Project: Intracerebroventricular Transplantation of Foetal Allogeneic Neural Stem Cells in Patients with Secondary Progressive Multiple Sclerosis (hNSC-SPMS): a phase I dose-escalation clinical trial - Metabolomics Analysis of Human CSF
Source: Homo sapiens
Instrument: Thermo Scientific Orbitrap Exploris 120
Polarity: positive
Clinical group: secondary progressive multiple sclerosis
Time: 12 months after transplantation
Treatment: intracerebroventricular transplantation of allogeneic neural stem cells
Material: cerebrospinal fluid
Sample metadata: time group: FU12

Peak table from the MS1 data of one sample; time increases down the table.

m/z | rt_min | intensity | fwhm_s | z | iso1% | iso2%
114.0735 | 2.42 | 5.8e4 | 3 | - | - | -
547.0587 | 2.43 | 1.6e5 | 4 | - | - | -
306.2640 | 2.43 | 1.1e5 | 1 | - | - | -
311.2193 | 2.43 | 1.1e5 | 1 | - | - | -
358.3033 | 2.43 | 7.6e4 | 2 | - | - | -
339.2894 | 2.43 | 6.2e4 | 2 | - | - | -
507.0661 | 2.43 | 5.1e4 | 2 | - | - | -
558.1348 | 2.43 | 4.9e5 | 1 | - | - | -
631.0777 | 2.43 | 4.9e5 | 1 | 1 | 43 | 29
567.0615 | 2.43 | 3.8e5 | 1 | 1 | 38 | -
559.1319 | 2.43 | 3.7e5 | 11 | - | - | -
388.2823 | 2.43 | 3.5e5 | 1 | - | - | -
585.0722 | 2.43 | 2.9e5 | 1 | 1 | 54 | -
653.0597 | 2.43 | 2.1e5 | 1 | 1 | 40 | 24
110.5219 | 2.43 | 1.6e5 | 2 | - | - | -
366.3003 | 2.43 | 1.3e5 | 2 | - | - | -
195.1016 | 2.43 | 1.0e5 | 1 | - | - | -
523.0977 | 2.43 | 5.6e4 | 1 | - | - | -
632.1537 | 2.43 | 3.7e5 | 1 | - | - | -
583.0929 | 2.43 | 2.6e5 | 1 | 1 | 36 | -
584.1866 | 2.43 | 1.6e5 | 2 | 1 | 47 | -
170.0964 | 2.43 | 9.8e4 | 3 | - | - | -
777.2329 | 2.43 | 7.8e4 | 2 | - | - | -
394.3295 | 2.43 | 7.2e4 | 1 | - | - | -
282.2791 | 2.43 | 7.1e4 | 4 | - | - | -
105.0425 | 2.43 | 5.8e4 | 4 | - | - | -
372.3473 | 2.43 | 5.7e4 | 4 | - | - | -
113.0711 | 2.44 | 7.7e5 | 1 | - | - | -
87.0918 | 2.44 | 2.8e5 | 2 | - | - | -
101.0712 | 2.44 | 1.1e5 | 2 | - | - | -
82.0482 | 2.44 | 6.7e4 | 1 | - | - | -
103.9556 | 2.44 | 6.2e4 | 2 | - | - | -
121.9663 | 2.44 | 1.6e5 | 3 | - | - | -
348.2896 | 2.44 | 1.3e5 | 2 | - | - | -
88.0758 | 2.44 | 7.8e4 | 3 | - | - | -
279.1591 | 2.45 | 5.5e5 | 1 | - | - | -
406.2928 | 2.45 | 2.9e5 | 2 | 1 | 30 | -
149.0234 | 2.45 | 2.0e5 | 1 | - | - | -
489.3399 | 2.45 | 7.8e4 | 1 | - | - | -
566.1054 | 2.45 | 6.8e4 | 2 | - | - | -
797.1381 | 2.46 | 1.1e5 | 1 | - | - | -
401.2875 | 2.46 | 4.7e5 | 1 | - | - | -
521.1361 | 2.46 | 3.5e5 | 2 | - | - | -
326.3783 | 2.46 | 1.8e5 | 5 | - | - | -
670.1553 | 2.46 | 1.7e5 | 3 | - | - | -
373.0806 | 2.46 | 1.7e5 | 3 | - | - | -
370.0569 | 2.46 | 1.3e5 | 2 | - | - | -
357.2611 | 2.47 | 7.3e5 | 1 | 1 | 25 | -
248.0589 | 2.47 | 6.4e5 | 3 | - | - | -
299.0617 | 2.47 | 5.7e5 | 4 | - | - | -
298.0817 | 2.47 | 4.4e5 | 3 | - | - | -
308.0257 | 2.47 | 3.8e5 | 2 | - | - | -
654.1432 | 2.47 | 3.2e5 | 2 | 1 | 38 | -
734.2417 | 2.47 | 2.9e5 | 3 | - | - | -
382.0445 | 2.47 | 2.7e5 | 4 | - | - | -
739.1065 | 2.47 | 2.4e5 | 3 | 1 | 58 | 40
765.1284 | 2.47 | 1.5e5 | 3 | - | - | -
846.1433 | 2.47 | 1.4e5 | 4 | - | - | -
73.0466 | 2.47 | 1.3e5 | 2 | - | - | -
250.0557 | 2.47 | 9.2e4 | 3 | - | - | -
224.0632 | 2.47 | 8.7e5 | 2 | - | - | -
315.0930 | 2.47 | 6.2e5 | 3 | - | - | -
732.1484 | 2.47 | 5.2e5 | 4 | - | - | -
299.0793 | 2.47 | 4.4e5 | 2 | - | - | -
691.1397 | 2.47 | 3.4e5 | 3 | - | - | -
359.0285 | 2.47 | 3.3e5 | 3 | - | - | -
716.2290 | 2.47 | 2.9e5 | 3 | 1 | 67 | -
281.0515 | 2.47 | 2.8e5 | 3 | - | - | -
149.0449 | 2.47 | 2.1e5 | 3 | - | - | -
264.0902 | 2.47 | 1.6e5 | 3 | - | - | -
249.0585 | 2.47 | 1.3e5 | 3 | - | - | -
599.2397 | 2.47 | 1.1e5 | 2 | - | - | -
723.1435 | 2.47 | 7.7e5 | 6 | 1 | 61 | -
322.0778 | 2.47 | 3.1e5 | 4 | - | - | -
677.1224 | 2.47 | 1.8e5 | 3 | - | - | -
300.0612 | 2.47 | 1.5e5 | 4 | - | - | -
911.1324 | 2.47 | 1.3e5 | 4 | - | - | -
727.2122 | 2.47 | 1.2e5 | 2 | - | - | -
692.1445 | 2.48 | 4.6e5 | 3 | 1 | 62 | 58
447.0998 | 2.48 | 2.8e5 | 2 | - | - | -
357.0669 | 2.48 | 3.0e5 | 3 | - | - | -
726.1418 | 2.48 | 2.4e5 | 6 | - | - | -
316.0925 | 2.48 | 2.0e5 | 4 | - | - | -
217.1047 | 2.48 | 1.1e5 | 8 | - | - | -
843.1439 | 2.49 | 5.9e5 | 4 | 1 | 72 | 47
733.1476 | 2.49 | 2.5e5 | 4 | - | - | -
225.0428 | 2.49 | 1.5e5 | 2 | - | - | -
392.3134 | 2.49 | 1.3e5 | 2 | - | - | -
569.2512 | 2.49 | 3.1e5 | 1 | - | - | -
416.3735 | 2.49 | 1.7e5 | 4 | - | - | -
547.0590 | 2.49 | 7.8e4 | 2 | - | - | -
112.0181 | 2.50 | 1.4e5 | 2 | - | - | -
370.0569 | 2.50 | 9.7e4 | 2 | - | - | -
797.1390 | 2.50 | 8.4e4 | 1 | - | - | -
725.1415 | 2.50 | 4.2e5 | 6 | - | - | -
158.0964 | 2.50 | 1.0e5 | 5 | - | - | -
80.0495 | 2.51 | 5.9e5 | 5 | - | - | -
487.3243 | 2.51 | 3.5e5 | 1 | - | - | -
413.0905 | 2.51 | 3.2e5 | 5 | - | - | -
283.2244 | 2.51 | 1.2e5 | 1 | - | - | -
